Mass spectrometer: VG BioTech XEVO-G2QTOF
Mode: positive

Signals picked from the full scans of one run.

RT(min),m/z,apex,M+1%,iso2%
6.92,303.184,5.5e2,-,-
6.92,509.252,5.4e2,-,-
6.92,285.107,3.7e2,-,-
6.92,984.519,3.7e2,129,-
6.92,305.117,6.8e2,-,-
6.92,151.075,6.4e2,-,-
6.92,453.255,5.5e2,-,-
6.92,497.718,5.2e2,-,-
6.92,274.618,4.5e2,-,-
6.92,1000.975,4.3e2,-,-
6.92,741.386,4.2e2,-,-
6.92,991.559,4.0e2,-,-
6.92,986.512,3.7e2,-,-
6.92,506.222,6.6e2,-,-
6.92,397.217,6.1e2,-,-
6.92,506.732,4.9e2,91,-
6.92,283.627,4.5e2,-,-
6.92,991.544,4.5e2,-,-
6.92,993.518,3.7e2,-,-
6.92,515.730,1.0e3,-,-
6.92,1019.590,6.9e2,-,-
6.92,919.485,3.8e2,-,-
6.93,171.081,7.4e2,-,-
6.93,995.532,5.7e2,-,-
6.93,518.325,3.9e2,-,-
6.93,435.238,3.7e2,-,-
6.93,742.389,4.7e2,-,-
6.93,126.098,3.9e2,-,-
6.93,284.603,1.1e3,-,-
6.93,282.605,7.6e2,28,-
6.93,506.243,5.3e2,-,-
6.93,506.234,8.4e2,-,-
6.93,516.727,5.1e2,21,-
6.94,284.109,8.9e2,-,-
6.94,305.120,5.1e2,-,-
6.94,1002.518,3.7e2,-,-
6.94,285.103,5.1e2,-,-
6.95,516.233,5.5e2,-,-
6.95,955.496,4.1e2,-,-
6.95,266.628,6.0e2,-,-
6.95,956.511,3.9e2,-,-
6.95,530.314,4.4e2,-,-
6.96,415.226,4.6e2,-,-
6.96,995.524,6.3e2,-,-
6.96,435.245,3.7e2,-,-
6.97,447.221,4.3e2,-,-
6.97,1012.473,8.2e2,-,-
6.98,423.288,4.0e2,-,-
6.98,158.002,5.8e2,-,-
6.98,447.217,4.7e2,-,-
6.98,130.007,4.2e2,-,-
6.99,533.329,4.1e2,-,-
6.99,453.261,5.7e2,-,-
7.00,283.604,4.7e2,-,-
7.01,158.961,7.5e2,-,-
7.01,974.556,8.0e2,-,-
7.01,433.232,4.7e2,-,-
7.01,451.239,3.8e2,-,-
7.01,471.272,9.7e2,-,-
7.01,435.247,8.9e2,-,-
7.01,509.234,7.0e2,-,-
7.02,451.253,4.4e2,-,-
7.02,158.006,3.7e2,-,-
7.02,436.258,4.6e2,-,-
7.02,130.008,3.9e2,-,-
7.02,470.254,4.5e2,-,-
7.02,453.263,7.9e2,24,-
7.02,268.178,5.1e2,-,-
7.03,509.228,6.9e2,30,-
7.03,516.332,9.2e2,-,-
7.03,324.214,4.4e2,-,-
7.04,509.239,5.4e2,-,-
7.04,489.302,4.1e2,35,-
7.04,504.301,5.0e2,-,-
7.05,453.267,5.2e2,-,-
7.05,516.332,6.6e2,-,-
7.05,324.219,5.6e2,-,-
7.06,158.005,5.2e2,-,-
7.07,267.171,4.0e2,-,-
7.08,111.522,4.0e2,-,-
7.10,110.020,3.9e2,-,-
7.11,435.257,3.7e2,-,-
7.12,158.002,5.9e2,-,-
7.12,169.083,5.9e2,-,-
7.13,285.185,9.4e2,-,-
7.13,267.174,7.2e2,-,-
7.13,184.985,4.1e2,-,-
7.14,267.171,5.0e2,-,-
7.15,184.987,3.9e2,-,-
7.16,435.250,4.0e2,-,-
7.16,527.235,4.4e2,-,-
7.16,488.300,4.1e2,-,-
7.17,534.343,5.8e2,-,-
7.17,130.007,4.2e2,-,-
7.17,184.981,3.9e2,-,-
7.18,171.101,9.8e2,-,-
7.18,506.309,7.2e2,38,-
7.18,435.254,8.0e2,-,-
7.18,527.239,5.1e2,-,-
7.18,301.179,9.5e2,30,-
